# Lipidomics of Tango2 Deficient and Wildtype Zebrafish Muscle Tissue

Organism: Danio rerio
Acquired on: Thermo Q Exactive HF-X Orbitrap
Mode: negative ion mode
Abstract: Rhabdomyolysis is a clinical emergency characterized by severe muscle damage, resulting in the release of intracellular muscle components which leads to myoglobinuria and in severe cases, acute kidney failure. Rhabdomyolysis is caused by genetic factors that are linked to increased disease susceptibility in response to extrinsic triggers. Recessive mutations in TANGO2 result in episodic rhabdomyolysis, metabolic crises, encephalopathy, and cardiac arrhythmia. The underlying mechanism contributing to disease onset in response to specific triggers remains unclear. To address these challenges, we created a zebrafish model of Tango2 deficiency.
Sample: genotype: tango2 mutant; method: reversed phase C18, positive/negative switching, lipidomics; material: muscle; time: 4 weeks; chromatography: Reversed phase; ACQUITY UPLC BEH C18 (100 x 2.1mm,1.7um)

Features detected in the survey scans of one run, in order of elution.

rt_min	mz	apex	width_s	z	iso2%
11.45	281.2492	3.2e6	10	1	-
11.45	728.5576	2.6e6	21	-	-
11.45	848.6517	2.0e6	10	-	-
11.45	1649.2507	1.7e6	9	-	-
11.45	1672.2442	1.6e6	7	1	-
11.45	1637.2598	1.2e6	5	-	-
11.45	1630.2398	8.7e5	5	1	-
11.47	790.5788	4.0e6	6	1	-
11.47	818.5947	3.4e6	15	1	-
11.47	842.6323	2.7e6	12	1	-
11.47	854.6763	2.6e6	6	-	-
11.47	916.6765	2.1e6	6	1	-
11.47	890.6423	1.8e6	5	-	-
11.49	824.6211	4.3e6	9	1	22
11.49	1564.1704	4.1e6	6	1	66
11.49	800.6146	3.5e6	14	1	-
11.49	701.5127	3.2e6	39	1	21
11.49	1643.2740	2.9e6	5	1	61
11.49	349.2753	2.2e6	6	-	-
11.49	1626.1787	1.9e6	5	-	-
11.49	976.6825	1.7e6	6	-	-
11.49	863.5292	1.7e6	19	-	-
11.49	891.6008	1.1e6	9	-	-
11.49	924.6498	1.1e6	10	-	-
11.49	1465.9779	5.7e5	10	-	-
11.49	446.3047	5.4e5	6	-	-
11.51	920.6405	5.2e6	6	1	-
11.51	688.5304	4.9e6	7	1	-
11.51	600.5146	2.4e6	6	-	-
11.51	1627.2021	2.4e6	6	1	-
11.51	218.8478	2.2e6	9	-	-
11.51	1590.1588	2.1e6	5	-	-
11.51	1587.2252	2.0e6	7	-	-
11.51	880.5710	2.0e6	6	1	-
11.51	1625.2537	1.8e6	7	-	-
11.51	662.5751	1.4e6	6	-	-
11.51	1574.1886	1.4e6	5	-	-
11.51	616.5690	1.4e6	5	-	-
11.51	1535.1943	1.3e6	9	-	-
11.51	828.6602	1.3e6	9	-	-
11.51	828.5776	1.3e6	10	-	-
11.51	329.2491	7.1e5	9	-	-
11.53	771.6254	4.6e6	10	-	-
11.53	822.6509	3.0e6	7	1	-
11.53	844.5511	1.4e6	5	-	-
11.53	923.6523	9.8e5	5	-	-
11.53	719.5821	8.1e5	9	-	-
11.53	1528.1432	7.7e5	10	-	-
11.53	824.5469	6.9e5	33	-	-
11.53	602.5121	6.2e5	5	-	-
11.53	731.5807	5.5e5	7	-	-
11.53	581.5280	5.2e5	24	-	-
11.55	934.6567	4.0e6	10	-	-
11.55	864.6261	1.7e6	7	-	-
11.55	1795.2872	1.5e6	5	-	-
11.55	885.5532	1.4e6	49	-	-
11.55	814.6436	1.4e6	5	-	-
11.55	876.5794	9.4e5	34	-	-
11.55	856.5721	9.1e5	12	-	-
11.55	827.5659	4.3e5	10	-	-
11.57	902.6409	1.9e6	7	1	-
11.57	1130.7077	1.8e6	6	1	-
11.57	754.5733	1.7e6	15	-	-
11.57	1851.3354	9.0e5	5	-	-
11.57	1275.8351	5.4e5	7	-	-
11.57	309.2800	5.2e5	8	-	-
11.60	1052.6913	3.0e6	6	1	69
11.60	1079.7112	1.9e6	5	-	-
11.60	1452.8999	1.3e6	10	-	-
11.60	1558.1751	1.3e6	19	1	-
11.60	1555.2182	1.1e6	6	1	47
11.60	733.7097	8.0e5	9	-	-
11.60	875.6427	6.9e5	10	-	-
11.60	1585.2058	6.6e5	16	-	-
11.60	699.5002	5.7e5	31	-	-
11.60	917.6166	5.5e5	7	-	-
11.62	881.6792	3.5e6	6	1	-
11.62	931.4921	2.6e6	6	1	-
11.62	1532.1686	2.4e6	8	1	45
11.62	821.6574	2.4e6	6	-	-
11.62	1520.1694	2.1e6	5	1	-
11.62	780.6370	2.1e6	6	-	-
11.62	1546.1837	1.7e6	8	1	87
11.62	218.8552	1.5e6	9	-	-
11.62	827.6474	1.1e6	5	-	-
11.62	480.3104	1.0e6	9	-	-
11.62	1524.1384	9.2e5	8	-	-
11.62	889.4843	8.9e5	5	-	-
11.62	1460.1115	7.9e5	6	1	-
11.62	1281.8453	6.4e5	6	-	-
11.62	888.0659	5.9e5	30	-	-
11.62	370.9931	5.3e5	9	-	-
11.62	1635.2220	5.3e5	13	-	-
11.62	860.5437	5.2e5	14	-	-
11.62	207.1389	5.2e5	14	-	-
11.62	909.5508	5.2e5	18	-	-
11.62	282.2524	4.1e5	8	-	-
11.64	1249.8184	5.0e6	8	1	34
11.64	908.6418	3.6e6	9	1	-
11.64	716.5563	3.2e6	23	-	-
11.64	1543.2208	2.3e6	5	1	-
11.64	1567.2200	2.1e6	5	1	85
11.64	844.4819	1.4e6	5	1	-
11.64	1143.7935	1.2e6	8	-	-
11.64	954.6904	8.7e5	5	-	-
11.64	723.5816	7.9e5	28	-	-
11.64	858.5333	7.4e5	13	-	-
11.64	828.5238	5.9e5	9	-	-
11.64	663.6321	5.2e5	13	-	-
11.66	642.5851	4.9e6	6	1	-
11.66	1149.8036	2.9e6	6	1	-
11.66	850.6360	2.7e6	7	1	-
11.66	792.5928	1.4e6	18	-	-
11.66	1611.2219	8.1e5	9	-	-
11.66	1553.2312	5.4e5	13	-	-
11.66	750.5150	5.1e5	16	-	-
11.68	806.6544	4.9e6	6	-	-
11.68	810.6534	3.9e6	14	-	-
11.68	766.5782	3.6e6	13	1	-
11.68	852.6596	3.3e6	5	1	-
11.68	754.6235	2.9e6	6	1	-
11.68	800.6283	2.2e6	5	-	-
11.68	988.7361	1.2e6	6	-	-
11.68	790.5988	1.0e6	5	-	-
11.68	678.5626	9.9e5	8	-	-
11.68	695.5482	9.7e5	17	-	-
11.68	1185.7396	9.2e5	42	1	-
11.68	808.5156	7.0e5	19	-	-
11.68	1588.2362	6.8e5	7	-	-
11.68	883.5395	6.5e5	21	-	-
11.68	742.5743	6.0e5	11	-	-
11.68	1235.7518	5.6e5	20	-	-
11.68	782.5366	4.9e5	11	-	-
11.68	390.9998	4.6e5	29	-	-
11.68	311.1693	4.3e5	9	-	-
11.68	539.7871	4.0e5	10	-	-
11.70	831.6624	1.5e6	5	-	-
11.70	907.6943	1.2e6	5	1	-
11.70	956.7081	7.5e5	10	-	-
11.72	815.6678	5.3e6	6	-	-
11.72	809.6562	4.4e6	9	-	-
11.72	1335.8562	4.1e6	6	1	34
11.72	624.5594	3.4e6	6	1	-
11.72	943.6502	3.2e6	5	1	-
11.72	599.5306	1.5e6	9	1	-
11.72	648.5601	1.3e6	5	-	-
11.72	602.5537	1.3e6	5	-	-
11.72	700.5908	1.1e6	5	1	-
11.72	731.6957	1.1e6	9	1	-
11.72	654.5851	9.7e5	6	-	-
11.72	896.6419	9.5e5	6	1	-
11.72	863.6161	8.9e5	16	-	-
11.72	729.6186	8.0e5	24	-	-
11.72	1575.2290	7.3e5	5	-	-
11.72	636.5968	6.8e5	11	-	-
11.72	1619.2391	5.7e5	7	-	-
11.72	849.5543	5.5e5	6	-	-
11.72	691.6629	5.4e5	7	-	-
11.74	563.5538	3.8e6	8	1	-
11.74	578.5533	2.3e6	8	-	-
11.74	737.5969	2.0e6	8	1	-
11.74	759.6346	1.8e6	7	-	-
11.74	1580.2055	1.1e6	6	-	-
11.74	676.5922	1.0e6	6	-	-
11.74	1577.2424	9.7e5	8	1	-
11.74	878.5005	9.2e5	39	1	-
11.74	1551.2245	8.1e5	6	1	-
11.74	836.5940	7.6e5	6	1	-
11.74	836.6670	7.4e5	5	-	-
11.74	1606.2305	7.4e5	16	1	-
11.74	331.2646	6.0e5	11	-	-
11.74	630.5858	5.7e5	16	-	-
11.74	703.5177	4.3e5	13	-	-
11.76	816.6164	4.1e6	8	-	-
11.76	900.6520	3.9e6	6	1	-
11.76	740.5620	3.0e6	18	1	20
11.76	797.6569	2.3e6	6	1	-
11.76	745.6226	2.2e6	9	1	-
11.76	756.5940	2.2e6	8	-	-
11.76	1596.2442	1.5e6	13	1	-
11.76	974.6694	1.3e6	6	1	-
11.76	612.5596	1.1e6	8	1	-
11.76	566.5532	1.1e6	5	-	-
11.76	749.7060	8.8e5	18	1	-
11.76	1622.2524	6.6e5	16	1	103
11.76	1211.7553	6.5e5	24	-	-
11.76	1593.2318	5.8e5	8	-	-
11.78	930.6933	4.0e6	6	1	-
11.78	789.6516	3.1e6	6	1	-
11.78	849.6743	2.9e6	6	1	-
11.78	805.6467	2.1e6	6	-	-
11.78	811.6544	1.7e6	11	-	-
11.78	976.6995	1.1e6	9	1	47
11.78	933.7099	9.7e5	6	-	-
11.78	873.6891	7.5e5	10	-	-
11.78	517.4638	5.3e5	16	-	-
11.80	822.6075	5.1e6	14	1	-
11.80	958.6693	3.7e6	6	-	-
11.80	888.6800	3.4e6	6	1	-
11.80	878.6509	3.3e6	6	-	-
11.80	879.6522	3.0e6	13	1	30
11.80	732.5574	2.8e6	8	1	-
11.80	610.5840	2.7e6	5	1	-
11.80	662.6112	1.8e6	6	-	-
11.80	829.6078	1.8e6	8	-	-
11.80	656.5853	1.7e6	8	-	-
11.80	772.6374	9.4e5	10	1	-
11.80	717.5634	9.0e5	24	-	-
11.80	650.5753	7.8e5	18	-	-
11.80	708.6173	7.3e5	5	-	-
11.80	646.5574	7.2e5	9	-	-
11.80	816.5740	6.9e5	10	-	-
11.80	604.5693	5.9e5	18	-	-
11.80	762.5091	5.8e5	27	-	-
11.80	839.0930	4.5e5	14	-	-
11.80	768.5936	4.5e5	9	-	-
11.80	1135.7934	3.5e5	6	-	-
11.80	471.0247	3.4e5	9	-	-
11.82	1641.2780	9.0e5	6	-	-
11.82	744.5211	7.4e5	30	-	-
11.82	723.5011	5.4e5	11	-	-
11.82	879.6046	4.4e5	13	-	-
11.82	827.5648	4.4e5	15	-	-
11.85	872.6425	5.1e6	14	1	68
11.85	1570.2309	4.5e6	6	1	43
11.85	792.6193	4.1e6	5	1	-
11.85	864.5780	3.4e6	10	1	-
11.85	790.5815	2.8e6	10	-	-
11.85	1569.2370	2.5e6	5	-	-
11.85	830.6419	2.4e6	15	-	-
11.85	732.5947	2.3e6	8	1	-
11.85	1592.2822	1.4e6	5	-	-
11.85	988.7070	1.3e6	5	-	-
11.85	634.5802	1.3e6	8	-	-
11.85	1582.2308	1.1e6	6	1	62
11.85	983.5249	8.8e5	5	-	-
11.85	1598.2480	8.7e5	10	-	-
11.85	1562.1987	7.1e5	5	-	-
11.85	819.0805	5.1e5	18	-	-
11.85	387.0244	4.9e5	10	-	-
11.87	828.6586	5.1e6	6	-	-
11.87	1131.7922	5.0e6	11	1	30
11.87	812.6211	2.3e6	8	1	-
11.87	1614.2576	2.2e6	6	1	53
11.87	1466.9144	1.9e6	6	1	-
11.87	349.2754	1.4e6	6	-	-
11.87	745.7120	1.3e6	10	1	-
11.87	1289.8523	1.2e6	8	1	-
11.87	579.5572	1.1e6	5	-	-
11.87	851.1063	5.5e5	33	-	-
11.87	560.0426	3.7e5	9	-	-
11.89	826.6811	2.7e6	6	1	-
11.89	218.8545	1.2e6	11	-	-
11.89	647.6380	1.0e6	10	1	-
11.89	872.6868	9.5e5	6	-	-
11.89	777.7386	9.1e5	9	-	-
11.89	747.7255	6.7e5	9	1	-
11.89	773.7423	4.7e5	18	-	-
11.91	608.5647	5.1e6	6	-	-
11.91	889.7066	4.3e6	8	-	-
11.91	808.5901	3.1e6	6	1	-
11.91	265.1486	2.0e6	25	-	-
11.91	802.5643	1.7e6	32	-	-
11.91	700.5939	1.6e6	5	-	-
11.91	493.4637	7.6e5	9	-	-
11.91	878.5950	7.4e5	48	-	-
11.91	709.5643	7.2e5	23	-	-
11.91	763.7224	6.4e5	11	-	-
11.91	735.5850	6.2e5	90	-	-
11.91	654.5690	6.1e5	5	-	-
11.93	829.6857	3.2e6	6	-	-
11.93	640.5903	2.6e6	6	1	-
11.93	652.5913	2.1e6	5	-	-
11.93	1179.8159	1.7e6	6	-	-
11.93	946.6691	1.6e6	10	1	-
11.93	680.6221	1.5e6	6	-	-
11.93	794.6526	1.1e6	9	-	-
11.93	976.7356	9.5e5	13	-	-
11.93	840.6610	9.3e5	10	-	-
11.93	1014.7197	7.4e5	6	-	-
11.93	1163.8181	6.2e5	9	-	-
11.93	789.7373	6.2e5	18	-	-
11.93	325.1846	5.5e5	10	-	-
11.93	806.3740	4.9e5	5	-	-
11.93	856.5166	4.6e5	8	-	-
11.93	746.5220	3.6e5	14	-	-
11.95	872.6195	4.0e6	5	1	-
11.95	792.5947	2.1e6	11	1	-
11.95	1038.7195	1.6e6	8	1	28
11.95	650.6115	1.3e6	8	1	-
11.95	754.3607	1.1e6	5	-	-
11.95	756.3569	1.1e6	5	-	-
11.95	791.4702	1.1e6	54	-	-
11.95	924.6705	9.9e5	11	-	-
11.95	493.5001	9.1e5	28	-	-
11.95	309.1741	4.9e5	14	-	-
11.95	591.5734	3.8e5	11	-	-
11.95	762.5997	3.7e5	6	-	-
11.95	843.5553	3.3e5	9	-	-
11.97	803.6686	3.9e6	8	1	-
11.97	936.6740	3.8e6	6	1	-
11.97	796.5508	3.6e6	6	1	-
11.97	801.6682	2.1e6	6	-	-
11.97	846.6685	1.9e6	8	1	-
11.97	281.2490	1.7e6	9	-	-
11.97	1458.1304	1.5e6	5	-	-
11.97	915.4960	1.3e6	6	-	-
11.97	881.6810	1.2e6	6	-	-
11.97	803.5677	1.1e6	6	-	-
11.97	464.3154	1.0e6	8	-	-
11.97	838.6366	9.0e5	19	-	-
11.97	446.3049	7.7e5	8	-	-
11.97	863.5748	6.6e5	10	-	-
11.97	858.5289	6.6e5	9	-	-
11.97	803.7530	6.5e5	15	1	-
11.97	687.5931	6.1e5	5	-	-
11.97	968.7010	5.6e5	5	-	-
11.97	747.6174	4.7e5	9	-	-
11.97	479.4846	4.3e5	8	-	-
11.97	793.4832	3.7e5	9	-	-
11.97	255.2332	3.5e5	8	-	-
11.99	846.6025	4.0e6	5	1	23
11.99	863.6931	3.3e6	5	1	-
11.99	670.6015	3.3e6	6	1	-
11.99	1544.2027	2.6e6	5	1	-
11.99	768.6392	2.1e6	6	1	-
11.99	660.5723	1.1e6	6	-	-
11.99	1587.2646	1.1e6	5	-	-
11.99	864.5350	6.4e5	37	-	-
11.99	794.0737	5.8e5	10	-	-
12.02	908.6530	3.4e6	5	1	91
12.02	902.6970	2.7e6	8	1	-
12.02	930.6739	2.3e6	13	-	-
12.02	898.6578	1.8e6	8	1	-
12.02	877.6331	1.7e6	6	1	-
12.02	814.6438	1.4e6	9	1	-
12.02	851.6156	1.3e6	6	-	-
12.02	850.6132	1.3e6	9	-	-
12.02	676.6272	1.1e6	6	-	-
12.02	919.6846	8.6e5	8	-	-
12.02	895.6726	7.3e5	9	-	-
12.02	1518.1931	7.1e5	5	-	-
12.02	1007.7097	5.9e5	6	-	-
12.02	794.6101	5.0e5	8	-	-
12.04	1016.7290	3.5e6	6	1	-
12.04	731.5769	3.1e6	11	1	-
12.04	784.5895	2.3e6	15	1	-
12.04	822.6492	2.1e6	5	-	-
12.04	811.6075	2.1e6	16	-	-
12.04	928.6283	9.7e5	6	-	-
12.04	1561.2429	8.9e5	5	-	-
12.04	1677.2866	7.0e5	6	-	-
12.04	662.5733	6.8e5	10	-	-
12.04	705.5638	6.4e5	8	-	-
12.06	1648.3125	1.5e6	9	-	-
12.06	1541.2418	1.3e6	11	1	84
12.06	1693.3249	1.1e6	8	-	-
12.06	662.6111	7.9e5	11	-	-
12.06	903.6520	6.0e5	10	-	-
12.08	990.7130	4.7e6	6	1	27
12.08	1689.3608	3.9e6	6	1	64
12.08	1673.3195	3.3e6	9	1	59
12.08	1323.8551	2.9e6	6	1	29
12.08	1725.3478	1.6e6	5	-	-
12.08	840.6944	1.5e6	6	1	-
12.08	1683.3472	1.4e6	5	-	-
12.08	879.5935	1.0e6	15	1	-
12.08	1044.6129	1.0e6	5	1	-
12.08	1699.3350	9.0e5	8	1	-
12.08	991.9051	7.7e5	5	-	-
12.08	1465.9752	5.6e5	59	-	-
12.08	1665.9620	5.3e5	20	-	-
12.08	682.6327	4.4e5	8	-	-
12.10	925.6657	4.1e6	8	1	25
12.10	892.6636	3.9e6	9	1	54
12.10	1011.8748	2.8e6	6	1	-
12.10	875.6717	2.7e6	8	-	-
12.10	819.6640	2.5e6	6	1	-
12.10	909.6928	2.3e6	6	1	-
12.10	759.6419	2.1e6	8	1	-
12.10	931.6782	1.7e6	11	-	-
12.10	713.6216	1.3e6	10	1	-
12.10	1661.3234	1.1e6	8	-	-
12.10	1593.2669	8.9e5	5	-	-
12.10	726.5838	8.7e5	9	-	-
12.10	1601.2244	7.8e5	5	-	-
12.10	746.4856	5.2e5	20	-	-
12.10	436.0274	3.4e5	9	-	-
12.12	840.6159	4.5e6	8	1	-
12.12	948.6733	3.7e6	6	1	-
12.12	654.5624	2.4e6	5	1	35
12.12	689.6829	1.3e6	9	-	-
12.12	1657.3351	1.3e6	6	1	64
12.12	636.5961	1.1e6	6	-	-
12.12	850.6885	1.1e6	9	1	-
12.12	889.6644	9.9e5	13	-	-
12.12	623.5830	6.9e5	10	-	-
12.12	223.0283	3.6e5	13	-	-
12.14	938.6880	5.2e6	13	1	-
12.14	1644.3423	4.8e6	6	1	54
